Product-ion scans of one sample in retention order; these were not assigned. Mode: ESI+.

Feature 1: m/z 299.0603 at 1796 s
92.127 40
95.085 58
109.100 100
111.044 45
113.917 34
198.192 45
199.072 53
222.093 42
271.077 63
281.188 79
293.268 40

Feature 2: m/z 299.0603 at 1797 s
139.038 9
199.076 21
239.179 20
241.217 9
243.099 8
253.174 22
254.272 13
255.205 10
257.275 13
263.177 25
271.236 15
281.278 100
282.261 20
283.119 34

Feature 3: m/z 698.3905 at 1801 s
184.021 24
221.084 35
294.984 18
513.447 24
557.574 31
563.564 21
574.571 54
600.585 100
635.639 19
640.438 19
653.447 35
679.709 20
680.651 85
681.659 36

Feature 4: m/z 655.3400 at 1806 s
353.144 4
354.175 6
355.199 4
391.161 10
392.061 21
393.071 18
402.264 4
403.208 4
418.255 5
447.120 35
448.134 89
449.152 100
599.247 8
625.320 5

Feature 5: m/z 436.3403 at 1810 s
97.103 4
97.896 3
98.984 26
100.112 100
109.102 4
149.022 39
153.045 3
161.143 3
167.001 6
182.201 4
248.020 4
251.044 5
360.058 7
407.237 4

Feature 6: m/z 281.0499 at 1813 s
109.058 3
113.111 4
165.137 5
193.109 3
207.198 6
221.062 51
223.140 8
225.146 6
235.167 8
239.149 7
245.119 13
253.232 4
263.187 100
264.235 9

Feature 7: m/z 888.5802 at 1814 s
361.353 23
385.277 13
485.304 10
509.242 8
681.563 7
703.699 100
768.609 9
801.641 45
825.604 11
828.732 8
829.742 11
830.675 18
852.498 10
870.595 30

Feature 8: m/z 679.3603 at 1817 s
184.206 20
341.277 10
417.285 9
591.481 14
601.637 12
606.381 41
619.477 29
621.267 46
622.458 9
623.347 11
634.553 12
660.477 24
661.612 100
662.546 66

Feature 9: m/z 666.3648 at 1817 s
215.142 3
223.051 5
271.205 8
279.113 11
335.175 11
433.152 7
453.121 10
509.183 45
510.186 7
565.245 13
566.249 2
621.307 100
622.311 21

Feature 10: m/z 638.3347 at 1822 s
147.117 2
184.072 2
337.022 11
338.026 4
393.084 17
394.088 12
469.115 4
470.118 6
525.177 14
526.180 42
581.239 18
582.242 100

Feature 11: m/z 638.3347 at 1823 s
581.298 25
582.291 33
621.325 100
622.117 5

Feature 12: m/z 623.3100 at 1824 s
147.116 9
148.119 6
239.046 3
244.996 9
295.108 3
296.112 3
321.028 4
322.031 3
377.090 6
378.093 7
433.152 29
434.156 48
435.158 20
623.314 100

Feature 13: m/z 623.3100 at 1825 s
295.096 5
296.099 5
352.179 6
377.102 10
378.081 10
433.206 63
434.183 100
435.163 24
454.149 6
509.214 6
510.236 16
511.237 7
566.328 20
567.333 10

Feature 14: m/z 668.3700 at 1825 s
272.208 3
279.112 3
280.116 4
336.179 5
337.182 3
454.122 3
455.127 3
509.175 3
510.185 17
511.189 24
566.247 3
567.251 9
622.310 14
623.314 100

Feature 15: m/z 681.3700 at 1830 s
262.305 6
496.475 9
500.493 8
549.422 6
598.169 14
621.376 72
622.356 100
623.617 8
624.493 6
635.638 6
645.451 7
663.223 19
664.209 18
664.916 7

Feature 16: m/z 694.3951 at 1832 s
184.057 3
509.468 5
551.581 12
596.617 2
610.014 2
621.320 100
622.364 16
631.635 5
638.318 4
675.865 3
676.599 12

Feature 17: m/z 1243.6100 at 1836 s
279.233 6
510.442 16
566.380 4
621.267 36
622.390 100
623.431 50
730.881 17
789.446 5
845.474 5
911.436 8
1121.010 8
1156.192 6
1195.863 9
1215.562 7

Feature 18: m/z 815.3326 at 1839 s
184.055 52
194.997 73
195.980 18
337.352 19
461.387 3
629.716 9
630.630 42
631.638 100
632.700 3
675.616 6
757.687 4
780.676 5
797.709 12
798.616 16

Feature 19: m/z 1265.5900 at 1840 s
643.337 58
644.347 100
645.333 56

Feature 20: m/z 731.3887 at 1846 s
96.081 3
125.000 7
184.072 100
185.076 8
219.173 18
234.940 2
274.078 3
335.150 2
338.246 6
481.279 22
509.155 4
513.305 5

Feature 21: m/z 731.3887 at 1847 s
184.099 34
184.981 5
338.295 4
481.279 100
513.447 4
546.544 3
590.593 6
633.554 7
646.363 4
671.479 3
675.461 4
699.636 7
713.540 16
714.621 5

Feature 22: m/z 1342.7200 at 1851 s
312.727 29
675.143 17
720.455 28
721.446 64
722.382 100
773.541 17
779.602 21
780.466 23
1151.480 19
1188.763 21
1191.754 30
1282.707 50
1306.409 26
1324.930 22

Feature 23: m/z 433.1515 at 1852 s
215.111 8
223.052 7
244.978 12
279.093 21
321.027 28
322.994 3
335.197 3
377.120 100
378.031 3

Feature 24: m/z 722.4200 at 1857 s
100.112 100
101.115 32
102.118 2
184.072 13
185.076 2
623.313 6

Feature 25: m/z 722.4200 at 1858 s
183.999 14
537.591 5
579.671 6
621.419 10
622.351 53
623.362 100
624.381 9
641.590 5
659.756 5
664.540 5
677.640 5
686.537 5
704.415 23
705.464 24

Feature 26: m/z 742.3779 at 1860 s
146.981 3
184.072 21
229.875 2
313.120 3
369.180 15
543.188 45
559.425 3
599.250 100
644.531 4
655.312 96
660.286 6
684.233 8
684.470 2

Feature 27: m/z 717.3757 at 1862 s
343.033 10
433.275 13
505.438 9
528.625 8
576.705 18
618.114 8
619.688 100
628.516 12
629.738 10
657.628 17
659.413 33
675.256 8
699.589 72
700.611 19

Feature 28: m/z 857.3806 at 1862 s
142.947 4
184.072 19
185.076 3
207.997 3
305.978 4
369.183 3
465.233 5
466.230 5
485.201 5
486.207 6
745.369 4
769.471 15
770.473 100
801.419 4

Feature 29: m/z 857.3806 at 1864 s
503.235 3
572.396 2
597.445 3
671.677 3
672.574 30
769.495 25
770.529 100
771.354 2
797.583 3
798.790 4
801.546 15
807.646 2
821.621 5
839.676 8

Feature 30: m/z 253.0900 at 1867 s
151.169 7
153.011 7
168.957 12
175.017 8
176.967 6
179.078 5
193.085 15
195.069 77
197.163 12
207.081 22
210.963 94
217.233 18
235.134 100
236.226 7

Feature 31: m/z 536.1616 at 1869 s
149.044 54
167.054 10
221.083 11
223.062 10
239.094 5
281.050 75
299.060 100
326.965 6
341.016 11
344.975 22
359.027 15
393.084 4
415.035 44
449.147 3

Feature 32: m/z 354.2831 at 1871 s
103.034 100
175.021 71
266.967 3
309.258 3
336.179 11
337.224 35

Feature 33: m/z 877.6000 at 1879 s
163.111 11
207.173 3
219.173 100
280.128 2
336.190 65
346.174 3
364.185 27
396.211 4
442.233 2
470.225 8
498.293 9
554.356 11
660.397 4
877.606 2

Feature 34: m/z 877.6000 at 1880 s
219.104 33
336.165 10
364.158 25
396.166 40
470.198 70
526.265 10
558.285 34
576.276 100
614.339 12
632.275 45
660.453 11
688.395 25
720.458 6
772.531 14

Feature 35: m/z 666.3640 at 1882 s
215.142 3
223.050 4
271.204 7
279.113 9
335.175 10
433.151 6
453.120 9
509.182 40
565.245 12
621.307 100

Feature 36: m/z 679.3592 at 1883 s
184.087 26
488.036 12
565.443 14
597.426 15
616.772 19
619.682 16
621.582 20
623.423 17
633.648 16
634.635 15
643.551 16
660.698 52
661.530 100
662.681 34

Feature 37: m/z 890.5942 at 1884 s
552.590 7
553.463 13
606.278 19
608.245 7
683.724 9
705.661 100
754.686 18
771.610 22
789.635 8
803.618 44
817.711 11
832.448 16
872.524 26
873.657 9

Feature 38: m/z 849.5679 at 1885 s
163.111 17
203.142 3
207.173 5
219.173 100
280.128 2
336.190 38
346.174 6
364.185 12
442.231 3
470.226 3
498.294 4

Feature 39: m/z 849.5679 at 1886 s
219.130 27
364.158 15
396.176 42
470.224 41
526.305 7
558.265 100
576.262 95
614.351 61
632.240 59
688.340 35
720.453 25
776.412 82
831.579 11
832.562 52

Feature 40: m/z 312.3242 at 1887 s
218.232 8
226.948 8
251.019 9
253.301 25
254.114 9
256.226 9
257.230 9
267.027 62
270.080 8
276.278 19
277.208 10
284.264 15
294.115 100
295.204 38

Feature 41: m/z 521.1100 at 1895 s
207.015 10
223.019 39
280.998 100
297.024 35
299.029 40
457.310 5
475.241 15
476.279 13
485.527 6
489.161 6
502.466 21
503.268 63
504.234 16
505.064 10

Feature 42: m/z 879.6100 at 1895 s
163.110 12
164.114 9
184.072 9
219.173 100
220.176 80
221.179 14
283.018 30
336.190 60
337.193 51
338.197 17
364.184 20
365.188 23
366.193 10
792.453 44

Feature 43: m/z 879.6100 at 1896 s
364.270 35
396.237 45
397.189 40
470.304 43
471.232 76
472.281 52
576.383 36
577.280 89
578.276 100
633.414 39
634.398 50
690.505 39
792.601 54
793.508 69

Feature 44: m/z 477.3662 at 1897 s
109.101 99
123.080 100
132.051 66
141.101 61
160.866 67
179.063 72
179.909 77
198.976 83
224.986 77
421.300 71
473.054 83

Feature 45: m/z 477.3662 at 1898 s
221.127 8
263.238 7
341.394 8
347.279 7
389.244 9
403.272 15
413.390 7
417.394 9
419.252 13
421.334 10
432.239 12
441.358 16
459.409 100
460.255 67

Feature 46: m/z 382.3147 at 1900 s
103.039 100
175.106 47
297.135 3
298.035 3
307.231 3
322.214 3
324.107 6
337.264 24
338.108 5
340.272 3
346.384 6
364.351 29
365.293 13
366.407 3

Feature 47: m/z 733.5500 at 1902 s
183.997 100
185.069 12
574.589 2
592.742 2
635.609 5
645.495 2
673.396 3
715.662 13
716.526 3

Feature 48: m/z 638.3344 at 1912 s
100.112 2
184.072 4
337.022 5
338.026 3
393.084 10
394.087 8
470.119 4
525.176 11
526.180 35
581.238 14
582.242 100

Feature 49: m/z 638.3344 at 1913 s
430.959 4
526.256 2
533.115 3
575.529 3
581.352 15
582.291 100
583.274 5
593.612 4
620.516 4
621.404 16

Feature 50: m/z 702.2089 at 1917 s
223.095 24
281.178 11
297.153 20
355.202 30
371.243 65
429.086 50
445.109 100
484.227 14
503.340 18
519.010 13
667.063 66
683.729 27
684.776 69
685.705 33

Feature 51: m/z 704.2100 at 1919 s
183.992 83
357.204 15
371.121 19
373.233 24
429.043 15
430.300 21
431.088 32
445.068 21
446.151 21
447.116 56
519.519 25
669.180 100
685.729 17
686.589 46

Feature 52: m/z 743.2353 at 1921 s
183.986 34
360.342 31
381.439 9
488.962 18
603.594 52
644.414 11
646.450 11
658.920 16
685.358 100
686.577 9
711.242 11
725.537 17
726.489 56
727.428 27

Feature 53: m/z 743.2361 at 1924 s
433.427 21
549.302 26
553.358 20
613.472 21
645.707 50
655.310 22
667.398 23
683.571 100
684.725 29
698.308 24
707.531 30
716.656 23
724.547 26
725.550 67

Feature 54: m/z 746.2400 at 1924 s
184.062 100
353.307 8
371.225 5
434.386 6
461.339 8
561.671 5
603.562 6
605.738 13
686.498 11
687.495 6
711.542 6
727.500 10
728.542 26
729.575 9

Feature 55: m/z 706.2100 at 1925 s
184.093 100
223.159 3
357.093 3
358.190 3
431.126 6
432.077 5
433.180 5
447.206 9
448.231 6
449.237 10
521.468 3
661.633 3
671.052 20
688.560 14

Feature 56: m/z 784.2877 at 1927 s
183.952 53
184.914 10
207.926 16
364.261 11
421.278 16
599.508 100
642.292 7
643.520 30
686.650 6
697.461 14
723.588 10
724.513 22
725.578 20
766.601 17

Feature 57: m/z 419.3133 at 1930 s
85.108 19
113.088 12
127.045 67
141.057 14
148.940 6
261.084 18
275.037 100
279.104 7
289.100 21
293.114 23
307.233 5
401.348 2

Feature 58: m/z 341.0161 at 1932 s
109.113 5
253.193 7
263.271 5
267.311 6
281.196 25
283.185 5
295.263 5
299.357 6
305.276 36
306.093 13
322.311 17
323.297 100
324.879 52
326.021 31

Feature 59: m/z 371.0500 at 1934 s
128.958 4
147.070 3
194.983 8
241.063 5
259.138 15
294.939 3
311.082 3
325.265 2
328.979 29
353.125 8
355.040 100

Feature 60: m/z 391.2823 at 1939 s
113.041 32
148.959 87
166.964 20
260.226 3
261.077 17
279.104 100
373.257 7

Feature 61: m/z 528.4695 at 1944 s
195.190 9
255.164 10
407.221 9
411.319 10
447.272 29
453.006 15
464.453 13
465.363 61
470.413 25
483.315 100
484.332 10
510.427 62
511.323 77
519.905 15

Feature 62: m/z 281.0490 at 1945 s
137.083 4
151.180 6
167.150 5
193.197 6
205.168 5
206.149 6
207.142 6
221.100 38
221.950 4
223.151 11
235.238 4
245.277 19
263.178 100
264.301 5

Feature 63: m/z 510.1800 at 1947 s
223.051 2
237.078 100
238.078 34
239.075 72
311.097 2
313.092 3

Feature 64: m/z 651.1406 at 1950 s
159.133 23
267.259 26
466.493 39
489.303 28
534.506 27
575.429 26
588.418 41
591.455 27
593.478 42
595.395 65
605.553 85
606.661 70
632.803 40
633.563 100

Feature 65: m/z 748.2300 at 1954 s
183.957 43
184.799 3
364.249 4
463.314 4
563.537 5
565.562 3
605.710 4
649.833 5
650.579 4
688.524 4
730.543 100
731.491 4

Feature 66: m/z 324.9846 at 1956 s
163.111 6
180.912 4
209.129 5
212.201 5
267.280 12
268.273 5
279.170 17
280.273 12
283.139 9
289.255 25
293.232 8
306.276 10
307.256 100
308.204 17

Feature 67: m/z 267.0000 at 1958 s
123.115 10
155.050 4
165.114 7
169.144 12
193.082 5
203.237 6
207.171 12
209.122 8
211.144 12
225.273 6
231.237 17
239.188 7
249.122 100
250.257 5

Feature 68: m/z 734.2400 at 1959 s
184.002 100
184.964 7
357.100 5
372.146 4
373.109 7
374.191 3
431.047 9
432.167 8
433.146 9
446.092 5
447.081 10
448.083 9
449.137 11
671.257 11

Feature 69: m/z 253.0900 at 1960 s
123.094 8
147.136 4
169.087 7
175.017 5
177.120 4
183.208 4
193.043 16
195.059 64
197.169 8
207.223 6
210.978 68
217.194 26
235.192 100
236.221 5

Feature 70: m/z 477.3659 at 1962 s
194.946 12
197.192 11
277.151 21
329.255 13
347.384 12
370.206 21
403.320 19
414.393 11
417.446 34
419.368 27
432.028 98
441.424 20
459.330 96
460.210 100

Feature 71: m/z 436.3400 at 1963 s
324.193 25
325.026 4
391.230 100
418.362 5

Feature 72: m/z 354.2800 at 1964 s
103.030 100
175.022 72
266.948 19
309.212 3
336.317 11
337.185 36

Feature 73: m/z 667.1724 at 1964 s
184.072 4
272.211 4
279.116 4
311.291 6
335.177 5
336.177 5
434.157 3
454.125 4
509.179 10
510.186 30
565.244 3
566.245 6
621.308 6
622.310 100

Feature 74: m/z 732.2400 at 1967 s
184.024 100
223.226 13
355.185 22
357.154 17
371.171 22
372.084 25
373.098 30
429.187 26
430.154 31
431.229 60
445.136 21
446.247 28
447.138 61
669.200 43

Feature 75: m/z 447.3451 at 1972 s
141.105 70
149.034 6
195.116 5
289.076 100
307.180 39
343.132 5
384.128 5
387.246 3
391.308 3
411.372 3
429.416 17
430.511 8
431.136 83
431.981 3

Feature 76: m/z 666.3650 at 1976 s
184.072 3
215.141 3
223.050 4
271.204 7
279.113 9
335.175 9
433.152 6
453.120 9
509.182 40
565.245 12
621.306 100

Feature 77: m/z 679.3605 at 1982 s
184.049 19
507.507 16
549.397 20
575.264 18
581.618 17
602.670 27
605.486 17
616.621 17
619.721 18
620.746 16
621.505 22
643.276 21
661.315 100
662.450 60

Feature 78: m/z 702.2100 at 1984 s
223.116 21
354.996 33
364.297 35
371.171 36
429.069 62
445.052 65
484.255 27
524.376 22
615.455 25
665.667 22
667.204 60
683.799 76
684.681 100
685.590 39

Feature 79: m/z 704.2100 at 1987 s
184.011 100
185.093 11
356.382 9
408.181 6
447.165 7
519.389 17
563.642 11
644.509 11
646.950 7
648.329 21
659.716 8
669.369 7
685.753 19
686.562 48

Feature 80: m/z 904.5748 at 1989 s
598.976 23
599.610 37
619.676 23
620.408 18
645.549 39
719.702 38
784.648 24
816.515 73
817.616 100
818.592 29
846.696 17
885.985 20
886.778 55
887.783 17

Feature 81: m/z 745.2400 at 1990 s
184.011 33
433.167 20
434.303 62
573.468 14
604.617 31
621.631 22
647.517 29
669.525 13
685.552 100
686.547 47
687.562 14
689.244 13
726.530 29
727.532 51

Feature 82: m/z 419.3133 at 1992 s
85.122 18
113.116 9
127.036 55
141.057 14
148.977 13
261.100 21
275.060 100
275.708 5
279.112 4
289.079 23
293.159 21
307.245 4
401.419 2

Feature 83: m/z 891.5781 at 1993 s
487.246 16
505.308 16
507.329 16
622.352 30
646.419 27
706.621 78
786.652 26
803.532 45
804.643 34
828.580 64
833.626 17
846.633 27
873.539 100
891.589 53

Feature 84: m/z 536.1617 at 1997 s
147.065 4
149.044 58
167.055 12
221.083 12
223.062 10
225.041 3
239.094 7
281.050 79
299.060 100
326.964 8
341.016 11
344.975 21
359.027 16
415.035 47

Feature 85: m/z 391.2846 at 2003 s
71.062 11
113.060 31
148.926 90
166.952 19
261.059 19
279.081 100
346.195 2
373.272 8

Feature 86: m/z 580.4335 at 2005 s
183.997 19
517.503 2
525.239 13
535.464 6
562.478 100
563.118 7

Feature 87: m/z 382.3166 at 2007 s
103.091 100
175.083 45
298.258 3
308.276 3
322.307 11
323.332 4
327.236 4
336.310 5
337.298 25
338.331 3
346.229 3
347.350 3
364.329 23
365.326 12

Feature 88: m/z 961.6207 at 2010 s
456.164 30
550.172 35
577.502 46
578.440 35
841.637 93
874.562 31
876.546 37
902.174 32
903.668 100
904.617 75
924.181 45
929.864 36
943.627 76
944.402 35

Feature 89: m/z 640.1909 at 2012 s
281.030 45
297.083 29
298.937 15
355.062 22
371.086 36
455.366 27
535.120 20
577.401 21
582.446 20
583.239 67
584.278 17
595.134 100
621.773 21
622.480 30

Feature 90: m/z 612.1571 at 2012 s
149.044 21
221.083 27
223.080 12
281.049 11
285.008 30
287.005 18
299.061 17
301.056 12
355.068 64
356.068 39
357.066 100
374.232 14
402.981 13
417.032 11

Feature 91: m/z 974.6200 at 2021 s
690.205 14
812.664 17
816.679 30
854.654 26
876.611 15
889.548 31
900.641 18
912.647 22
914.643 27
916.603 48
930.780 23
956.583 76
957.743 20
974.632 100

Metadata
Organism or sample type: Mus musculus
MS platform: LTQ Orbitrap Velos
Run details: time: 2 days; material: lung; method: lipidomics LC-MS/MS positive mode, LTQ Orbitrap Velos
Dataset: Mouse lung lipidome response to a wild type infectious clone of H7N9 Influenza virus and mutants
